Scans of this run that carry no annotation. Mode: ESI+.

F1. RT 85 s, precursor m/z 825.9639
825.971 ... 100; 823.062 ... 5; 694.935 ... 6; 693.939 ... 10; 693.874 ... 8; 624.883 ... 6; 623.025 ... 7; 622.029 ... 57; 581.924 ... 14; 506.995 ... 5; 490.918 ... 5; 360.867 ... 5; 337.897 ... 6; 336.883 ... 5; 330.957 ... 5; 321.934 ... 6; 266.880 ... 7; 263.903 ... 6; 250.893 ... 7; 244.875 ... 5; 205.097 ... 8; 188.072 ... 10.

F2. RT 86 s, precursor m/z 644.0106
644.013 ... 100; 641.502 ... 9; 619.961 ... 8; 544.074 ... 12; 511.962 ... 9; 511.198 ... 8; 461.067 ... 7; 405.008 ... 9; 299.046 ... 11.

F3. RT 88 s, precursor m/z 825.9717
825.967 ... 100; 821.974 ... 6; 797.860 ... 4; 711.950 ... 4; 693.958 ... 6; 678.978 ... 4; 673.951 ... 4; 635.977 ... 4; 622.032 ... 6; 583.927 ... 4; 581.926 ... 4; 579.939 ... 5; 539.939 ... 4; 486.918 ... 4; 469.939 ... 4; 359.886 ... 4; 336.895 ... 4; 330.981 ... 6; 317.938 ... 4; 251.029 ... 4; 248.930 ... 6; 245.896 ... 6.

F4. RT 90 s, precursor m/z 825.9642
825.966 ... 100; 695.929 ... 5; 693.955 ... 9; 693.913 ... 8; 655.118 ... 5; 602.023 ... 4; 584.972 ... 5; 581.933 ... 14; 559.820 ... 6; 469.911 ... 6; 454.660 ... 4; 411.939 ... 4; 340.923 ... 5; 339.901 ... 8; 337.895 ... 24; 309.171 ... 5; 275.934 ... 4; 272.926 ... 5; 265.904 ... 5; 263.896 ... 7; 250.912 ... 7; 245.893 ... 5.

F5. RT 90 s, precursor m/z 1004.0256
981.984 ... 5; 945.999 ... 6; 944.994 ... 16; 943.982 ... 100; 943.776 ... 6; 926.132 ... 5; 922.003 ... 5; 817.140 ... 7; 807.757 ... 5; 677.991 ... 7; 539.992 ... 5; 434.869 ... 6; 430.864 ... 10; 379.165 ... 7; 243.087 ... 9.

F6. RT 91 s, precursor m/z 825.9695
825.963 ... 100; 693.949 ... 10; 643.995 ... 6; 583.926 ... 8; 581.934 ... 17; 581.849 ... 5; 474.794 ... 5; 449.919 ... 5; 407.905 ... 5; 405.887 ... 6; 403.991 ... 4; 366.945 ... 5; 357.900 ... 4; 337.902 ... 9; 293.894 ... 5; 274.930 ... 6; 268.880 ... 4; 266.876 ... 4; 263.899 ... 12; 245.891 ... 4; 244.875 ... 4; 161.017 ... 5.

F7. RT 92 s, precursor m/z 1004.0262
946.033 ... 10; 944.997 ... 39; 943.994 ... 100; 943.798 ... 5; 923.027 ... 6; 922.009 ... 6; 921.852 ... 5; 871.629 ... 5; 846.972 ... 9; 845.979 ... 7; 790.918 ... 7; 790.006 ... 5; 789.915 ... 4; 643.982 ... 5; 637.683 ... 7; 458.710 ... 5; 341.944 ... 9; 305.026 ... 6; 267.079 ... 7.

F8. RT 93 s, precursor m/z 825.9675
825.974 ... 100; 693.954 ... 8; 675.968 ... 4; 589.258 ... 4; 582.954 ... 4; 581.948 ... 5; 579.893 ... 6; 563.926 ... 4; 563.073 ... 6; 487.912 ... 4; 469.930 ... 7; 413.931 ... 5; 408.819 ... 4; 358.894 ... 9; 337.896 ... 4; 335.904 ... 5; 313.902 ... 4; 263.899 ... 5; 261.906 ... 5; 245.897 ... 8; 244.888 ... 4; 192.972 ... 5.

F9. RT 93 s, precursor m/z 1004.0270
946.020 ... 6; 944.997 ... 32; 944.882 ... 13; 944.007 ... 100; 943.860 ... 7; 943.747 ... 11; 872.423 ... 6; 627.978 ... 4; 592.063 ... 5; 541.738 ... 10; 505.085 ... 4; 413.953 ... 7; 413.097 ... 8; 184.944 ... 8; 171.052 ... 7; 107.972 ... 5.

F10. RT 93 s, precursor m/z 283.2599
265.259 ... 35; 264.786 ... 34; 248.245 ... 83; 247.253 ... 68; 185.160 ... 55; 173.165 ... 26; 159.137 ... 83; 153.158 ... 23; 99.078 ... 72; 97.100 ... 57; 97.063 ... 100.

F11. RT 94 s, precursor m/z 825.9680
825.968 ... 100; 695.949 ... 4; 693.957 ... 7; 581.940 ... 12; 561.906 ... 6; 533.928 ... 5; 467.915 ... 5; 450.918 ... 4; 447.932 ... 4; 431.970 ... 5; 394.995 ... 4; 358.892 ... 4; 357.900 ... 4; 336.926 ... 5; 336.885 ... 5; 315.903 ... 9; 291.939 ... 5; 259.926 ... 5; 247.884 ... 4; 245.890 ... 7; 236.969 ... 5; 220.943 ... 4.

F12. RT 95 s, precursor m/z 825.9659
782.077 ... 56; 711.254 ... 42; 693.953 ... 96; 583.932 ... 49; 561.926 ... 82; 471.921 ... 48; 469.915 ... 95; 362.063 ... 71; 360.902 ... 58; 358.891 ... 100; 337.898 ... 58; 337.202 ... 64; 319.935 ... 61; 299.899 ... 66; 254.924 ... 41; 247.926 ... 81; 247.875 ... 50; 245.897 ... 59; 243.901 ... 52; 241.897 ... 48; 228.905 ... 47; 169.957 ... 48.

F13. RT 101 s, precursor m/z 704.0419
645.034 ... 13; 644.008 ... 100; 582.034 ... 6; 444.091 ... 12; 403.201 ... 14; 331.879 ... 7; 306.851 ... 15.

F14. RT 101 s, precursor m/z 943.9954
943.987 ... 100; 941.071 ... 10; 924.035 ... 8; 791.016 ... 3; 789.984 ... 3; 731.417 ... 4; 677.965 ... 12; 628.098 ... 5; 565.975 ... 7; 413.936 ... 5; 379.782 ... 10; 321.929 ... 9; 314.776 ... 9; 299.066 ... 7.

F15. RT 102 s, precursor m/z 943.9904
943.998 ... 100; 902.035 ... 4; 901.937 ... 5; 881.895 ... 4; 789.991 ... 8; 680.867 ... 4; 677.977 ... 4; 622.907 ... 3; 620.223 ... 3; 563.207 ... 7; 480.493 ... 5; 465.116 ... 9; 430.997 ... 3; 320.881 ... 4; 298.876 ... 3; 283.096 ... 7; 271.109 ... 4.

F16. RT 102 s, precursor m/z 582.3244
582.318 ... 100; 579.345 ... 9; 556.919 ... 5; 536.321 ... 10; 525.165 ... 11; 482.180 ... 8; 465.247 ... 10; 413.260 ... 14; 368.196 ... 12; 351.163 ... 9; 326.201 ... 8; 261.127 ... 5.

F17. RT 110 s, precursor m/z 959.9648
959.962 ... 100; 958.017 ... 43; 940.975 ... 22; 919.487 ... 11; 829.985 ... 9; 825.958 ... 26; 714.963 ... 12; 713.949 ... 13; 677.976 ... 15; 619.104 ... 12; 601.931 ... 13; 601.905 ... 15; 489.916 ... 15; 480.476 ... 17; 474.966 ... 12; 451.950 ... 15; 445.021 ... 9; 429.991 ... 23; 342.940 ... 14; 286.910 ... 15; 255.128 ... 18; 234.076 ... 15.

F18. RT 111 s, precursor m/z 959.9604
958.001 ... 100; 941.056 ... 23; 830.179 ... 10; 826.890 ... 19; 825.951 ... 12; 679.243 ... 6; 677.974 ... 17; 566.976 ... 12; 561.923 ... 14; 561.105 ... 12; 558.213 ... 11; 499.998 ... 18; 454.902 ... 10; 437.126 ... 25; 398.998 ... 25; 373.918 ... 18; 281.058 ... 23; 272.945 ... 4.

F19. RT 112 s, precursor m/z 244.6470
229.102 ... 18; 227.140 ... 37; 227.094 ... 23; 226.144 ... 20; 224.978 ... 28; 217.133 ... 100; 209.127 ... 42; 205.096 ... 36; 130.064 ... 31; 129.072 ... 10.

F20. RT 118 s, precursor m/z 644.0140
644.011 ... 100; 642.269 ... 6; 597.153 ... 5; 583.343 ... 11; 493.049 ... 4; 490.217 ... 12; 335.086 ... 19; 195.111 ... 14.

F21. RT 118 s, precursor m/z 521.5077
519.212 ... 7; 498.995 ... 11; 498.516 ... 19; 498.487 ... 10; 479.082 ... 11; 477.101 ... 11; 447.209 ... 6; 358.087 ... 19; 345.127 ... 9; 339.923 ... 6; 330.961 ... 8; 324.219 ... 9; 278.873 ... 8; 264.050 ... 4; 262.124 ... 20; 261.119 ... 100; 205.129 ... 11; 155.080 ... 8; 147.072 ... 9; 136.076 ... 9.

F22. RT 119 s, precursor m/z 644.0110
644.012 ... 100; 642.330 ... 7; 559.240 ... 5; 401.148 ... 8; 387.247 ... 13; 368.876 ... 6; 283.068 ... 7.

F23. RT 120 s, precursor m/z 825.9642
825.967 ... 100; 695.972 ... 7; 693.937 ... 16; 583.930 ... 5; 581.949 ... 6; 469.912 ... 9; 446.915 ... 5; 431.049 ... 6; 378.898 ... 5; 358.882 ... 7; 344.052 ... 5; 321.077 ... 5; 304.227 ... 7; 297.958 ... 5; 297.940 ... 5; 283.068 ... 6; 263.900 ... 7; 246.897 ... 5; 245.901 ... 6; 243.891 ... 8; 209.112 ... 6; 187.152 ... 6.

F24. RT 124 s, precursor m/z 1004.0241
982.965 ... 7; 948.396 ... 8; 945.692 ... 10; 945.005 ... 32; 944.955 ... 15; 944.767 ... 5; 944.612 ... 9; 943.988 ... 100; 943.715 ... 7; 908.111 ... 14; 870.959 ... 11; 792.700 ... 9; 730.004 ... 9; 724.126 ... 9; 453.881 ... 18; 445.025 ... 16; 444.973 ... 9; 82.946 ... 10.

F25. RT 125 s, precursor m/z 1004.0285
946.941 ... 9; 945.998 ... 7; 944.979 ... 17; 943.995 ... 100; 943.828 ... 18; 943.763 ... 6; 923.064 ... 7; 845.945 ... 6; 733.912 ... 8; 714.280 ... 5; 678.975 ... 8; 661.899 ... 7; 619.695 ... 6; 602.259 ... 12; 566.828 ... 10; 454.940 ... 12; 374.876 ... 8; 347.256 ... 10; 334.851 ... 11; 242.147 ... 18; 84.080 ... 16; 83.019 ... 15.

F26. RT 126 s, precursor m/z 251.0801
234.940 ... 77; 135.112 ... 80; 116.066 ... 95; 115.961 ... 100.

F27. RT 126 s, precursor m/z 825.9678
825.965 ... 100; 693.948 ... 4; 671.002 ... 4; 622.948 ... 5; 584.931 ... 4; 581.927 ... 6; 563.915 ... 7; 488.936 ... 5; 454.933 ... 4; 401.169 ... 4; 399.912 ... 4; 367.902 ... 4; 357.917 ... 4; 321.930 ... 4; 302.989 ... 5; 299.052 ... 4; 274.929 ... 4; 266.880 ... 7; 261.907 ... 4; 258.966 ... 4; 252.081 ... 5; 225.928 ... 4.

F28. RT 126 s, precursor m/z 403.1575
403.155 ... 100; 394.709 ... 12; 381.143 ... 6; 335.168 ... 9; 323.031 ... 17; 301.141 ... 11; 300.204 ... 10; 231.173 ... 9; 213.074 ... 6; 120.080 ... 13.

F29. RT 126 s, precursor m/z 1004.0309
972.969 ... 7; 946.002 ... 10; 944.993 ... 20; 943.987 ... 100; 889.418 ... 7; 858.029 ... 13; 802.341 ... 7; 786.238 ... 11; 765.235 ... 8; 738.656 ... 10; 641.168 ... 8; 621.921 ... 10; 598.862 ... 7; 585.082 ... 14; 565.957 ... 9; 440.005 ... 6; 406.151 ... 8; 385.278 ... 7; 348.159 ... 11; 286.058 ... 7; 251.088 ... 11; 175.037 ... 12.

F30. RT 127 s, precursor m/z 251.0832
251.086 ... 100; 249.123 ... 26; 201.136 ... 6.

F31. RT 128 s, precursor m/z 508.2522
508.252 ... 100; 490.238 ... 5; 490.122 ... 3; 448.260 ... 5; 437.198 ... 4; 419.208 ... 10; 393.195 ... 6; 391.215 ... 12; 372.174 ... 4; 336.178 ... 8; 322.139 ... 7; 313.173 ... 4; 290.177 ... 3; 278.103 ... 7; 252.153 ... 4; 251.151 ... 4; 246.058 ... 6; 228.129 ... 5; 227.117 ... 32; 218.127 ... 3; 209.108 ... 8; 110.070 ... 18.

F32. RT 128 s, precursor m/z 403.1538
403.154 ... 100; 401.268 ... 11; 401.233 ... 7; 386.218 ... 3; 384.006 ... 10; 358.200 ... 10; 339.209 ... 10; 318.208 ... 9; 306.049 ... 7; 299.192 ... 6; 281.203 ... 14; 263.092 ... 9; 259.150 ... 10; 245.126 ... 14; 245.088 ... 8; 244.133 ... 18; 226.149 ... 8; 218.044 ... 15; 202.146 ... 10; 174.022 ... 13; 136.059 ... 20.

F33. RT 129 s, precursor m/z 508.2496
508.250 ... 100; 474.227 ... 3; 437.205 ... 3; 423.061 ... 4; 419.203 ... 8; 417.136 ... 3; 401.201 ... 3; 391.214 ... 8; 391.182 ... 5; 391.156 ... 3; 340.215 ... 3; 315.173 ... 6; 254.141 ... 5; 251.115 ... 3; 242.920 ... 3; 228.100 ... 4; 227.112 ... 21; 217.138 ... 2; 190.127 ... 5; 156.057 ... 2; 110.071 ... 13; 86.094 ... 4.

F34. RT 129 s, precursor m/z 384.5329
363.183 ... 27; 322.181 ... 19; 314.164 ... 20; 287.174 ... 17; 277.097 ... 21; 272.154 ... 18; 267.135 ... 17; 266.124 ... 100; 251.063 ... 18; 248.112 ... 22; 232.098 ... 21; 217.119 ... 42; 209.082 ... 24; 207.123 ... 38; 199.108 ... 41; 196.064 ... 21; 183.151 ... 24; 181.084 ... 21; 162.099 ... 17; 155.082 ... 29; 127.088 ... 17; 101.069 ... 36.

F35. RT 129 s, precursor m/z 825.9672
825.961 ... 100; 693.954 ... 10; 657.955 ... 4; 643.996 ... 6; 604.851 ... 6; 581.935 ... 12; 579.415 ... 4; 551.191 ... 5; 509.238 ... 6; 469.925 ... 9; 442.265 ... 5; 358.891 ... 9; 356.902 ... 6; 347.940 ... 5; 339.901 ... 5; 337.894 ... 4; 274.922 ... 6; 254.921 ... 7; 246.916 ... 5; 245.890 ... 14; 244.893 ... 4; 236.951 ... 4.

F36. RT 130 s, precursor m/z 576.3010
576.294 ... 15; 500.232 ... 25; 493.973 ... 15; 428.219 ... 10; 363.179 ... 35; 322.200 ... 10; 321.173 ... 10; 315.168 ... 38; 314.169 ... 61; 296.154 ... 12; 276.105 ... 13; 266.124 ... 48; 238.136 ... 13; 235.113 ... 32; 234.144 ... 13; 217.118 ... 100; 211.135 ... 13; 184.163 ... 10; 167.117 ... 12; 166.056 ... 11; 165.072 ... 10; 110.071 ... 17.

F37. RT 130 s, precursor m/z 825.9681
825.968 ... 100; 823.021 ... 6; 693.963 ... 11; 674.948 ... 5; 674.107 ... 6; 583.932 ... 8; 581.938 ... 6; 469.920 ... 7; 465.982 ... 5; 447.915 ... 5; 428.903 ... 6; 411.936 ... 6; 362.892 ... 8; 315.894 ... 6; 264.890 ... 12; 252.936 ... 6; 252.082 ... 7; 247.081 ... 12; 245.940 ... 5; 245.886 ... 11; 183.112 ... 9; 167.937 ... 6.

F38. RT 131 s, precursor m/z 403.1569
403.156 ... 100; 377.867 ... 2; 359.237 ... 7; 354.701 ... 11; 344.108 ... 5; 318.159 ... 6; 307.104 ... 6; 305.150 ... 9; 300.922 ... 3; 299.207 ... 7; 284.139 ... 6; 244.122 ... 12; 244.086 ... 5; 241.077 ... 7; 218.125 ... 8; 210.166 ... 6; 205.083 ... 9; 174.937 ... 5; 129.100 ... 8; 108.974 ... 3; 101.110 ... 9.

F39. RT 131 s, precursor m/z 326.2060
309.199 ... 10; 286.255 ... 9; 285.307 ... 9; 285.276 ... 33; 274.188 ... 10; 267.267 ... 24; 265.083 ... 14; 235.121 ... 9; 230.151 ... 11; 229.152 ... 19; 213.151 ... 15; 212.134 ... 8; 211.144 ... 100; 187.108 ... 9; 185.157 ... 22; 184.155 ... 12; 183.150 ... 32; 136.077 ... 12; 134.042 ... 9; 117.068 ... 10; 116.068 ... 14; 111.116 ... 9.

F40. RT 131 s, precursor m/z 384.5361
363.177 ... 40; 345.168 ... 15; 336.187 ... 13; 314.175 ... 46; 266.124 ... 100; 260.077 ... 15; 252.168 ... 20; 249.099 ... 30; 245.168 ... 13; 244.168 ... 17; 235.118 ... 30; 229.150 ... 24; 217.119 ... 25; 215.140 ... 24; 211.141 ... 23; 199.106 ... 47; 183.153 ... 15; 155.097 ... 14; 155.082 ... 18; 127.060 ... 16; 110.069 ... 26; 101.070 ... 18.

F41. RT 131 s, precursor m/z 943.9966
943.994 ... 100; 933.816 ... 7; 901.971 ... 3; 769.978 ... 4; 749.875 ... 6; 694.199 ... 7; 677.976 ... 5; 622.679 ... 3; 616.026 ... 3; 598.252 ... 6; 583.086 ... 3; 579.232 ... 5; 579.104 ... 5; 539.151 ... 5; 522.959 ... 4; 503.134 ... 9; 448.066 ... 3; 388.097 ... 7; 365.896 ... 4; 339.930 ... 7; 335.189 ... 5; 318.098 ... 6.

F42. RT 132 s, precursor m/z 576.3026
514.217 ... 19; 502.247 ... 23; 437.221 ... 27; 419.118 ... 28; 363.187 ... 20; 354.180 ... 22; 345.164 ... 29; 315.172 ... 38; 314.170 ... 100; 313.219 ... 31; 266.127 ... 48; 251.104 ... 18; 249.099 ... 47; 245.087 ... 28; 243.139 ... 19; 235.120 ... 65; 235.092 ... 23; 217.119 ... 99; 217.097 ... 21; 207.123 ... 20; 199.104 ... 18; 175.100 ... 23.

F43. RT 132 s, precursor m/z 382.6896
329.130 ... 31; 327.142 ... 35; 302.157 ... 48; 297.168 ... 32; 296.165 ... 49; 286.173 ... 43; 272.991 ... 36; 272.153 ... 32; 266.124 ... 52; 249.099 ... 73; 245.163 ... 36; 244.164 ... 100; 235.120 ... 79; 229.160 ... 71; 217.126 ... 56; 215.139 ... 43; 196.057 ... 33; 183.147 ... 56; 159.086 ... 33; 130.052 ... 34; 120.068 ... 41; 101.069 ... 59.

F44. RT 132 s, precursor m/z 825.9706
825.963 ... 100; 821.965 ... 12; 695.975 ... 10; 694.936 ... 9; 693.931 ... 17; 583.911 ... 10; 514.167 ... 8; 500.918 ... 8; 469.910 ... 10; 447.915 ... 9; 387.919 ... 8; 321.929 ... 8; 287.919 ... 8; 274.079 ... 10; 263.898 ... 25; 259.111 ... 9; 258.948 ... 8; 250.002 ... 10; 249.896 ... 8; 241.908 ... 8; 185.951 ... 9; 155.982 ... 8.

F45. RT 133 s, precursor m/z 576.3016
573.318 ... 27; 500.241 ... 21; 477.270 ... 19; 459.248 ... 18; 439.242 ... 17; 408.182 ... 17; 363.178 ... 16; 331.154 ... 18; 318.160 ... 16; 315.182 ... 39; 314.172 ... 100; 310.188 ... 19; 267.118 ... 16; 266.129 ... 43; 259.072 ... 18; 258.057 ... 16; 249.096 ... 22; 235.115 ... 25; 217.128 ... 52; 185.093 ... 24; 183.150 ... 17; 120.053 ... 15.

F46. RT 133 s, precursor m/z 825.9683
825.965 ... 100; 695.961 ... 11; 694.010 ... 8; 693.941 ... 25; 693.329 ... 7; 675.868 ... 7; 644.036 ... 7; 583.910 ... 8; 581.952 ... 11; 581.907 ... 7; 453.902 ... 6; 427.928 ... 7; 411.929 ... 8; 357.908 ... 19; 309.898 ... 8; 305.946 ... 8; 299.924 ... 6; 265.900 ... 8; 247.927 ... 7; 247.884 ... 7; 245.895 ... 9; 243.899 ... 7.

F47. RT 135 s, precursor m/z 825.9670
825.968 ... 100; 694.944 ... 11; 693.971 ... 10; 647.973 ... 6; 582.917 ... 6; 581.929 ... 8; 534.743 ... 9; 533.006 ... 6; 525.043 ... 8; 449.912 ... 7; 447.919 ... 7; 432.139 ... 7; 391.926 ... 6; 337.912 ... 8; 332.843 ... 8; 299.920 ... 6; 272.937 ... 6; 266.883 ... 7; 254.934 ... 10; 236.959 ... 7; 229.916 ... 9; 164.930 ... 6.

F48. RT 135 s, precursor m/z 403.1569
403.154 ... 100; 401.274 ... 6; 372.226 ... 3; 323.243 ... 4; 310.799 ... 4; 287.044 ... 3; 266.123 ... 6; 244.135 ... 6; 229.094 ... 7; 189.121 ... 7; 185.130 ... 4; 136.072 ... 8; 116.953 ... 10; 86.094 ... 12; 84.044 ... 6.

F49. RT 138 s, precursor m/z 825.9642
825.969 ... 100; 822.029 ... 6; 708.716 ... 9; 655.425 ... 6; 644.024 ... 6; 620.190 ... 6; 620.100 ... 12; 583.930 ... 10; 581.932 ... 14; 561.950 ... 8; 548.020 ... 6; 469.924 ... 24; 467.910 ... 7; 391.929 ... 8; 364.945 ... 7; 324.889 ... 7; 321.944 ... 6; 263.903 ... 7; 261.908 ... 6; 245.890 ... 19; 233.023 ... 6; 164.927 ... 7.

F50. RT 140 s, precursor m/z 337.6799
336.144 ... 5; 321.189 ... 4; 304.166 ... 6; 297.257 ... 5; 279.267 ... 8; 261.117 ... 14; 244.128 ... 100; 244.075 ... 8; 233.152 ... 5; 233.128 ... 13; 227.101 ... 4; 213.995 ... 5; 171.108 ... 31; 169.102 ... 5; 154.049 ... 7; 147.075 ... 13; 144.118 ... 10; 143.116 ... 36; 124.044 ... 7; 101.071 ... 5; 100.073 ... 5; 84.081 ... 5.

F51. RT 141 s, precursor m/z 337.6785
318.829 ... 11; 285.044 ... 11; 272.144 ... 19; 244.128 ... 50; 243.852 ... 20; 233.122 ... 37; 217.134 ... 16; 188.096 ... 8; 171.108 ... 34; 144.093 ... 11; 143.118 ... 100; 130.048 ... 15.

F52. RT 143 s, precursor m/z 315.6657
285.146 ... 57; 276.183 ... 45; 272.134 ... 54; 258.116 ... 54; 255.097 ... 54; 245.121 ... 44; 241.136 ... 57; 240.158 ... 45; 240.127 ... 50; 229.162 ... 82; 228.117 ... 47; 217.115 ... 43; 213.102 ... 44; 197.124 ... 74; 183.157 ... 79; 169.138 ... 51; 163.088 ... 100; 147.067 ... 45; 139.080 ... 59; 104.054 ... 54; 102.059 ... 54; 101.063 ... 67.

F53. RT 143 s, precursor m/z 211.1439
194.103 ... 71; 162.005 ... 27; 155.082 ... 100; 129.982 ... 100; 109.096 ... 73.

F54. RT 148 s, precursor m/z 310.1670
310.171 ... 11; 269.246 ... 11; 267.979 ... 13; 263.145 ... 12; 254.138 ... 13; 253.256 ... 14; 249.116 ... 14; 248.152 ... 18; 246.166 ... 13; 245.154 ... 17; 244.167 ... 56; 229.099 ... 11; 226.145 ... 23; 217.140 ... 25; 211.144 ... 10; 209.101 ... 16; 187.118 ... 16; 152.071 ... 14; 120.074 ... 18; 105.044 ... 12; 104.052 ... 100; 98.065 ... 13.

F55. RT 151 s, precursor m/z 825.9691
825.966 ... 100; 821.859 ... 7; 693.937 ... 20; 657.949 ... 6; 581.928 ... 19; 545.312 ... 9; 497.909 ... 6; 469.943 ... 6; 469.913 ... 6; 429.907 ... 7; 404.159 ... 6; 337.896 ... 6; 335.917 ... 10; 330.969 ... 6; 328.956 ... 6; 317.932 ... 6; 263.902 ... 10; 248.918 ... 7; 247.890 ... 8; 228.896 ... 8; 227.911 ... 6; 217.045 ... 11.

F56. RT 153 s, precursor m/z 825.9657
825.960 ... 100; 741.246 ... 5; 693.969 ... 8; 687.918 ... 4; 581.924 ... 7; 564.190 ... 6; 469.100 ... 4; 433.941 ... 5; 401.189 ... 4; 359.911 ... 4; 359.026 ... 5; 357.916 ... 10; 352.139 ... 5; 335.914 ... 5; 317.895 ... 5; 312.187 ... 4; 301.139 ... 6; 262.893 ... 4; 257.952 ... 4; 256.918 ... 4; 245.899 ... 6; 227.890 ... 5.

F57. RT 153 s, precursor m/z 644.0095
644.013 ... 100; 642.394 ... 12; 642.351 ... 66; 502.242 ... 15; 479.265 ... 16; 473.235 ... 23; 472.239 ... 52; 431.192 ... 12; 413.234 ... 16; 405.118 ... 15; 375.184 ... 14; 355.177 ... 16; 300.148 ... 17; 285.189 ... 13; 268.164 ... 13; 256.144 ... 12; 227.120 ... 15; 226.124 ... 39; 223.883 ... 17; 211.148 ... 12; 183.134 ... 12; 155.079 ... 11.

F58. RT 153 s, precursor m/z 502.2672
500.283 ... 38; 499.168 ... 34; 491.250 ... 37; 442.191 ... 46; 414.159 ... 46; 387.200 ... 100; 385.218 ... 29; 369.174 ... 79; 314.180 ... 47; 293.237 ... 39; 285.112 ... 51; 279.065 ... 60; 263.146 ... 29; 248.124 ... 97; 247.052 ... 43; 241.140 ... 60; 240.138 ... 88; 235.110 ... 51; 223.119 ... 39; 195.115 ... 46; 183.151 ... 38; 183.060 ... 56.

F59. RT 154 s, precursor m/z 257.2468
219.210 ... 73; 143.114 ... 90; 131.110 ... 100; 103.075 ... 84; 97.067 ... 98.

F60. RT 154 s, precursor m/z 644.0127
644.009 ... 84; 642.336 ... 100; 607.213 ... 14; 525.269 ... 17; 521.194 ... 19; 503.092 ... 16; 472.244 ... 42; 472.188 ... 17; 455.208 ... 28; 454.171 ... 15; 430.970 ... 15; 399.250 ... 15; 375.186 ... 16; 371.201 ... 17; 361.173 ... 17; 355.161 ... 21; 315.076 ... 13; 226.119 ... 26; 210.103 ... 20; 181.096 ... 23; 155.091 ... 20; 143.121 ... 13.

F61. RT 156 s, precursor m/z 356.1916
356.192 ... 100; 340.177 ... 2; 332.126 ... 2; 327.105 ... 3; 272.141 ... 9; 271.141 ... 14; 270.132 ... 4; 269.085 ... 4; 249.090 ... 4; 159.079 ... 4.

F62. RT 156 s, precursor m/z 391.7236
358.199 ... 13; 352.192 ... 12; 349.068 ... 12; 329.177 ... 12; 279.161 ... 23; 279.076 ... 12; 259.104 ... 14; 248.125 ... 18; 241.133 ... 23; 228.130 ... 14; 225.933 ... 17; 211.146 ... 15; 205.091 ... 13; 200.138 ... 100; 195.126 ... 15; 183.116 ... 13; 182.094 ... 14; 169.127 ... 16; 162.085 ... 18; 147.074 ... 34; 130.047 ... 67; 84.050 ... 25.

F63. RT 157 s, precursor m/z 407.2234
388.920 ... 20; 365.179 ... 28; 357.242 ... 26; 352.022 ... 28; 339.221 ... 23; 337.198 ... 27; 324.185 ... 22; 319.164 ... 24; 284.192 ... 25; 268.164 ... 54; 231.077 ... 25; 218.126 ... 28; 217.116 ... 100; 211.149 ... 42; 200.117 ... 20; 198.055 ... 24; 188.058 ... 33; 187.073 ... 96; 183.146 ... 49; 139.122 ... 28; 118.081 ... 29; 110.061 ... 22.

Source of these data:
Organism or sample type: Staphylococcus aureus
MS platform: maXis
Study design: Staphylococcus aureus isolates were obtained from patients with atopic dermatitis, from lesional and nonlesional skin sites. Extracts were analysed by LC-MS/MS to profile the metabolites of the isolates.
Material: bacterial isolate extract
Extract: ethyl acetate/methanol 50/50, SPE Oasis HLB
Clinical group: atopic dermatitis
Dataset: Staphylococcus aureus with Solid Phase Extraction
